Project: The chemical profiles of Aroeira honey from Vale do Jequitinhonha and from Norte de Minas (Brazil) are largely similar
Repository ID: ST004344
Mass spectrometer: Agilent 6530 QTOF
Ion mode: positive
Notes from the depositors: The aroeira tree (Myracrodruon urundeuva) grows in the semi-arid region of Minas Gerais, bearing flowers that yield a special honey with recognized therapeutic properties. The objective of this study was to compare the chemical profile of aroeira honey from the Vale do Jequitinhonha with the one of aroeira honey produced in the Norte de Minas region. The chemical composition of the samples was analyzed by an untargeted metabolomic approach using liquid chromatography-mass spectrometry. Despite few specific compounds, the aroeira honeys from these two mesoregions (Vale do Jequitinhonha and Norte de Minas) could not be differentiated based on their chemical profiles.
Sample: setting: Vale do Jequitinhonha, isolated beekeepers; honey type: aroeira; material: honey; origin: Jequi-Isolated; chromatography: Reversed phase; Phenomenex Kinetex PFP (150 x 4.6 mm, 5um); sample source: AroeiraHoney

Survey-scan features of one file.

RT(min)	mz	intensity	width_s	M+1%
1.17	924.020	1.1e3	5	-
1.18	161.059	3.0e3	3	-
1.18	162.091	1.1e3	2	-
1.19	250.087	1.8e3	7	-
1.19	124.040	1.4e3	6	-
1.19	338.341	1.2e3	22	-
1.20	240.941	2.2e3	5	-
1.20	392.288	1.7e3	35	-
1.20	127.039	1.6e3	11	-
1.20	441.804	1.4e3	9	-
1.20	124.039	1.2e3	18	-
1.20	447.347	1.1e3	5	-
1.20	136.061	1.0e3	7	-
1.21	114.066	1.9e3	9	-
1.21	309.124	1.3e3	24	-
1.21	115.039	1.1e3	11	-
1.21	151.032	1.0e3	4	-
1.21	167.034	2.7e3	11	-
1.21	279.159	2.5e3	24	-
1.21	371.316	1.8e3	13	32
1.21	179.070	1.6e3	26	-
1.21	109.101	1.4e3	7	-
1.21	263.235	9.9e2	5	-
1.22	161.060	2.9e3	26	-
1.22	129.055	1.4e3	13	-
1.23	419.316	1.6e3	8	-
1.23	104.108	1.1e3	7	-
1.23	146.096	9.6e2	6	-
1.24	353.303	1.0e3	7	-
1.24	168.950	9.4e2	13	-
1.25	122.969	1.7e3	6	-
1.25	150.112	1.5e3	42	-
1.26	111.045	2.1e3	18	-
1.26	382.148	2.0e3	32	-
1.26	207.031	1.2e3	7	-
1.26	311.138	9.9e2	14	-
1.28	110.070	1.7e3	10	-
1.29	109.943	1.5e3	6	-
1.30	234.149	1.7e3	15	-
1.30	106.972	1.6e3	54	-
1.30	107.070	1.3e3	7	-
1.30	273.183	1.3e3	15	-
1.31	121.029	3.1e3	30	-
1.31	113.060	1.0e3	11	-
1.31	221.119	1.1e3	6	-
1.34	123.119	1.3e3	4	-
1.35	105.034	2.0e3	12	-
1.35	132.101	1.1e3	9	-
1.36	218.930	1.1e3	11	-
1.36	311.143	1.0e3	7	-
1.37	123.115	1.1e3	10	-
1.39	121.101	1.4e3	6	-
1.40	116.929	1.0e3	8	-
1.41	234.905	9.5e2	9	-
1.42	109.029	1.8e3	6	-
1.42	198.931	9.9e2	8	-
1.42	329.172	1.0e3	19	-
1.43	175.918	1.2e3	10	-
1.44	250.088	1.4e3	5	-
1.45	419.316	1.6e3	45	-
1.45	188.879	9.6e2	6	-
1.46	234.150	2.3e3	8	-
1.46	393.297	2.0e3	30	-
1.47	198.934	1.0e3	5	-
1.48	273.187	1.2e3	4	-
1.48	218.932	1.1e3	7	-
1.48	136.062	9.7e2	4	-
1.49	110.071	2.0e3	9	-
1.49	234.906	1.1e3	4	-
1.50	142.949	1.0e3	13	-
1.50	154.975	9.8e2	19	-
1.51	137.964	1.3e3	10	-
1.53	297.240	1.1e3	29	-
1.53	924.015	1.1e3	29	-
1.54	203.053	3.0e3	50	-
1.56	104.959	1.1e3	10	-
1.56	216.122	1.0e3	23	-
1.57	138.964	3.8e3	60	-
1.58	122.968	2.2e3	26	-
1.58	414.270	2.0e3	27	-
1.58	353.303	1.4e3	26	-
1.59	279.160	2.4e3	13	-
1.59	133.064	1.4e3	9	-
1.59	198.931	1.4e3	33	-
1.59	250.089	1.3e3	5	-
1.59	207.032	1.1e3	17	-
1.59	338.345	9.7e2	3	-
1.63	441.801	1.5e3	19	-
1.63	218.933	1.3e3	7	-
1.63	273.185	1.2e3	20	-
1.63	127.039	1.1e3	14	-
1.64	142.949	1.1e3	15	-
1.64	331.321	9.9e2	10	-
1.66	132.102	1.1e3	19	-
1.67	133.926	1.5e3	5	-
1.67	338.342	1.2e3	31	-
1.68	240.943	2.6e3	63	-
1.69	122.947	1.3e3	19	-
1.69	250.088	1.2e3	4	-
1.69	441.299	9.8e2	17	-
1.70	154.978	9.8e2	4	-
1.72	140.956	3.6e3	52	-
1.72	149.064	1.4e3	4	-
1.73	160.112	1.0e3	5	-
1.75	127.074	1.5e3	3	-
1.75	309.126	1.1e3	6	-
1.76	104.009	2.1e3	53	-
1.76	111.045	1.5e3	10	-
1.76	217.111	1.0e3	4	-
1.76	125.928	9.8e2	5	-
1.77	124.964	1.2e3	10	-
1.77	234.908	1.2e3	21	-
1.78	133.928	1.5e3	23	-
1.78	297.242	1.0e3	10	-
1.79	175.920	1.3e3	24	-
1.80	113.000	1.4e3	20	-
1.81	124.936	1.1e3	3	-
1.82	250.086	1.8e3	14	29
1.83	118.086	2.6e3	50	-
1.83	382.148	2.0e3	26	-
1.84	129.102	9.6e2	10	-
1.85	102.943	1.3e3	23	-
1.85	207.031	9.7e2	17	-
1.87	218.931	1.3e3	15	-
1.88	181.985	1.0e3	10	-
1.90	141.002	2.2e3	37	-
1.90	234.149	2.1e3	38	-
1.90	152.979	1.9e3	34	-
1.90	353.302	1.4e3	11	-
1.90	125.926	9.6e2	6	-
1.91	137.964	1.4e3	11	-
1.92	124.966	9.9e2	3	-
1.95	142.947	1.0e3	13	-
1.96	241.944	2.3e3	64	-
1.96	393.295	1.5e3	3	-
1.98	175.918	1.4e3	7	-
2.00	127.072	9.8e2	14	-
2.01	105.033	1.4e3	7	-
2.01	110.955	9.7e2	26	-
2.02	122.096	2.9e3	5	-
2.02	255.267	1.1e3	6	-
2.02	142.906	1.1e3	18	-
2.02	124.040	9.7e2	8	-
2.02	109.102	1.8e3	5	-
2.02	132.101	1.1e3	13	-
2.03	244.942	2.0e3	56	-
2.03	273.182	1.8e3	4	-
2.03	124.966	1.1e3	4	-
2.04	122.968	2.9e3	6	-
2.05	149.058	1.9e3	4	-
2.05	122.053	1.3e3	17	-
2.05	124.896	9.9e2	4	-
2.06	329.170	1.3e3	4	-
2.06	309.125	1.1e3	21	-
2.06	154.974	1.0e3	4	-
2.07	315.157	1.1e3	15	-
2.07	132.904	1.2e3	5	-
2.07	148.954	9.5e2	6	-
2.08	143.056	1.9e3	4	-
2.08	168.954	1.2e3	5	-
2.08	113.008	1.2e3	5	-
2.08	113.060	1.0e3	13	-
2.09	161.980	3.7e3	7	20
2.09	100.956	3.4e3	5	-
2.09	100.932	2.8e3	6	-
2.09	234.935	2.7e3	3	-
2.09	143.969	2.5e3	4	-
2.09	112.956	2.2e3	7	-
2.09	249.047	1.8e3	3	-
2.09	110.958	1.7e3	3	-
2.09	140.915	1.6e3	3	-
2.09	206.881	1.4e3	3	-
2.09	129.003	1.3e3	4	-
2.09	110.976	1.3e3	6	-
2.09	129.021	1.0e3	3	-
2.09	143.019	1.0e3	4	-
2.09	146.934	9.7e2	4	-
2.09	155.019	9.7e2	5	-
2.10	101.977	3.3e3	5	-
2.10	112.972	3.2e3	3	-
2.10	214.915	2.9e3	3	-
2.10	108.963	2.7e3	3	-
2.10	204.887	2.7e3	4	-
2.10	113.965	2.6e3	8	-
2.10	146.960	2.6e3	4	-
2.10	347.134	1.7e3	4	-
2.10	192.935	1.7e3	5	-
2.10	141.959	1.6e3	7	-
2.10	204.906	1.5e3	4	-
2.10	174.965	1.5e3	3	-
2.10	126.967	1.3e3	8	-
2.10	176.926	1.2e3	2	-
2.10	167.893	1.2e3	3	-
2.10	236.932	1.2e3	3	-
2.10	168.893	1.1e3	3	-
2.10	245.078	1.1e3	10	-
2.10	190.907	1.0e3	4	-
2.10	156.959	1.0e3	6	-
2.11	393.298	2.2e3	23	26
2.11	173.935	2.0e3	3	-
2.11	180.902	1.7e3	6	-
2.11	128.023	1.3e3	4	-
2.11	116.994	1.3e3	8	-
2.11	441.296	1.2e3	6	-
2.11	329.174	1.1e3	6	-
2.11	114.968	1.1e3	7	-
2.12	133.927	2.3e3	7	-
2.12	414.270	1.8e3	36	-
2.12	178.884	1.1e3	5	-
2.12	220.925	1.1e3	3	-
2.12	273.184	1.0e3	6	-
2.12	172.873	2.6e3	4	-
2.12	234.875	1.3e3	5	-
2.13	168.952	1.3e3	5	-
2.13	134.941	1.0e3	13	-
2.14	218.930	1.7e3	12	-
2.14	167.035	1.7e3	5	-
2.14	116.931	1.6e3	7	-
2.14	279.162	1.5e3	3	-
2.16	122.968	2.1e3	5	-
2.16	234.907	1.6e3	3	-
2.16	175.919	1.5e3	4	-
2.16	371.317	1.2e3	6	-
2.18	279.159	1.6e3	3	-
2.18	198.930	1.1e3	3	-
2.19	130.008	1.1e3	5	-
2.19	142.948	1.0e3	6	-
2.19	106.974	1.0e3	7	-
2.21	274.141	2.8e3	4	-
2.21	297.242	1.2e3	16	-
2.22	457.273	2.1e3	7	46
2.22	579.364	1.1e3	6	-
2.23	196.879	1.9e3	5	-
2.23	313.216	1.1e3	8	-
2.23	214.850	1.6e3	4	-
2.23	258.900	1.1e3	2	-
2.23	208.885	9.9e2	3	-
2.24	264.845	3.6e3	3	-
2.24	292.846	3.3e3	3	-
2.24	336.844	3.1e3	3	-
2.24	124.923	2.8e3	4	-
2.24	282.817	2.0e3	3	-
2.24	432.766	1.6e3	2	-
2.24	442.795	1.5e3	2	-
2.24	526.758	1.2e3	2	-
2.24	518.727	9.9e2	2	-
2.24	331.130	9.7e2	5	-
2.25	338.844	1.7e3	3	-
2.25	276.874	1.7e3	2	-
2.27	345.147	1.3e3	8	-
2.28	409.272	3.8e3	6	21
2.28	369.279	1.3e3	6	36
2.29	262.069	2.1e3	2	-
2.29	202.069	2.0e3	2	-
2.29	315.058	1.5e3	4	-
2.29	113.964	1.2e3	6	-
2.29	168.077	2.2e3	6	-
2.29	114.056	1.6e3	4	-
2.29	393.299	1.3e3	5	-
2.30	156.077	3.9e3	8	-
2.30	144.065	2.6e3	5	-
2.30	288.110	2.5e3	4	-
2.30	356.086	1.9e3	5	-
2.30	116.071	1.8e3	5	-
2.30	218.104	1.3e3	7	-
2.30	223.069	9.8e2	7	-
2.31	259.095	3.5e3	4	-
2.31	190.098	3.2e3	5	-
2.31	236.112	1.8e3	4	-
2.31	189.160	1.8e3	4	-
2.31	923.013	1.5e3	8	-
2.31	244.944	1.5e3	4	-
2.31	158.081	1.5e3	3	-
2.31	279.160	1.2e3	5	-
2.32	256.129	4.0e3	5	-
2.32	386.167	3.1e3	4	-
2.32	294.119	3.0e3	3	-
2.32	131.930	2.6e3	5	-
2.32	368.156	2.3e3	7	-
2.32	340.112	2.0e3	7	-
2.32	170.082	1.7e3	3	-
2.32	166.959	1.7e3	4	-
2.32	134.893	1.6e3	5	-
2.32	393.295	1.4e3	7	-
2.32	254.116	1.3e3	7	-
2.32	127.038	1.2e3	3	-
2.32	193.931	1.1e3	4	-
2.32	272.121	1.0e3	4	-
2.32	144.103	9.5e2	6	-
2.33	312.130	3.1e3	4	20
2.33	120.954	2.2e3	6	-
2.33	146.082	2.2e3	4	-
2.33	152.903	1.7e3	5	-
2.33	445.795	1.2e3	7	-
2.34	241.944	1.9e3	11	-
2.34	100.933	1.3e3	7	-
2.34	152.071	2.0e3	5	-
2.34	122.058	1.3e3	5	-
2.34	414.271	1.2e3	8	-
2.34	152.980	1.2e3	6	-
2.35	138.963	2.8e3	7	-
2.35	124.086	1.8e3	5	-
2.35	391.284	1.7e3	7	-
2.35	122.967	1.4e3	7	-
2.35	175.919	1.2e3	5	-
2.35	297.240	1.1e3	3	-
2.35	109.944	1.1e3	4	-
2.35	334.090	1.0e3	5	-
2.36	150.027	2.0e3	9	-
2.36	150.113	1.4e3	6	-
2.36	390.186	1.2e3	3	-
2.36	106.972	1.1e3	8	-
2.36	356.156	1.1e3	6	-
2.36	230.104	1.0e3	7	-
2.36	382.147	1.0e3	5	-
2.37	413.268	3.5e3	7	-
2.37	265.022	3.3e3	3	-
2.37	118.087	3.2e3	6	-
2.37	234.149	1.9e3	7	-
2.37	273.111	1.4e3	5	-
2.37	144.982	1.3e3	4	-
2.37	299.087	1.3e3	2	-
2.38	316.995	3.6e3	4	-
2.38	279.040	2.1e3	2	-
2.38	301.016	1.9e3	4	-
2.38	404.094	1.8e3	4	-
2.38	254.996	1.6e3	3	-
2.38	261.108	1.4e3	6	-
2.38	130.992	1.3e3	3	-
2.38	350.143	1.1e3	6	-
2.38	132.102	1.1e3	7	-
2.38	230.100	1.0e3	6	-
2.39	154.134	3.5e3	3	-
2.39	252.108	3.4e3	5	-
2.39	437.057	3.2e3	2	-
2.39	348.128	2.9e3	3	-
2.39	508.163	2.4e3	3	-
2.39	202.105	2.4e3	5	-
2.39	111.055	2.2e3	6	-
2.39	272.965	2.1e3	4	-
2.39	453.028	1.9e3	3	-
2.39	170.084	1.9e3	7	-
2.39	481.078	1.5e3	2	-
2.39	126.970	1.4e3	4	-
2.39	169.057	1.4e3	2	-
2.39	314.136	1.3e3	4	-
2.39	462.174	1.2e3	6	-
2.39	442.191	1.1e3	3	-
2.39	330.117	1.0e3	3	-
2.39	216.980	3.9e3	3	-
2.39	170.034	3.9e3	5	-
2.39	229.030	3.8e3	3	-
2.39	405.051	3.7e3	3	-
2.39	379.065	3.6e3	2	-
2.39	234.989	3.4e3	4	-
2.39	332.966	3.3e3	4	-
2.39	220.083	3.3e3	6	-
2.39	220.116	3.2e3	4	21
2.39	202.071	3.1e3	5	-
2.39	124.992	3.1e3	6	-
2.39	176.969	2.9e3	3	-
2.39	144.022	2.9e3	3	-
2.39	126.948	2.7e3	3	-
2.39	458.187	2.5e3	5	-
2.39	205.029	2.3e3	3	-
2.39	140.023	2.2e3	5	-
2.39	174.076	2.0e3	5	-
2.39	185.026	1.9e3	3	-
2.39	212.925	1.9e3	3	-
2.39	427.191	1.7e3	3	-
2.39	198.124	1.6e3	3	-
2.39	440.176	1.6e3	4	-
2.39	161.064	1.6e3	7	-
2.39	112.040	1.5e3	4	-
2.39	156.960	1.5e3	5	-
2.39	318.186	1.5e3	6	-
2.39	488.198	1.5e3	3	-
2.39	412.181	1.4e3	4	-
2.39	172.974	1.4e3	2	-
2.39	277.051	1.3e3	8	-
2.39	217.029	1.3e3	2	-
2.39	113.000	1.2e3	7	-
2.39	398.163	1.1e3	5	-
2.39	154.087	1.1e3	3	-
2.39	462.169	1.1e3	3	-
2.40	234.991	3.8e3	5	-
2.40	480.183	3.8e3	10	30
2.40	397.073	2.8e3	3	-
2.40	172.061	2.6e3	7	-
2.40	169.008	2.3e3	5	-
2.40	198.969	2.0e3	8	-
2.40	449.004	1.8e3	3	-
2.40	110.013	1.7e3	3	-
2.40	337.172	1.6e3	3	-
2.40	396.151	1.6e3	11	-
2.40	171.025	1.6e3	3	-
2.40	349.072	1.5e3	3	-
2.40	153.036	1.3e3	3	-
2.40	131.017	1.1e3	7	-
2.40	126.022	1.1e3	2	-
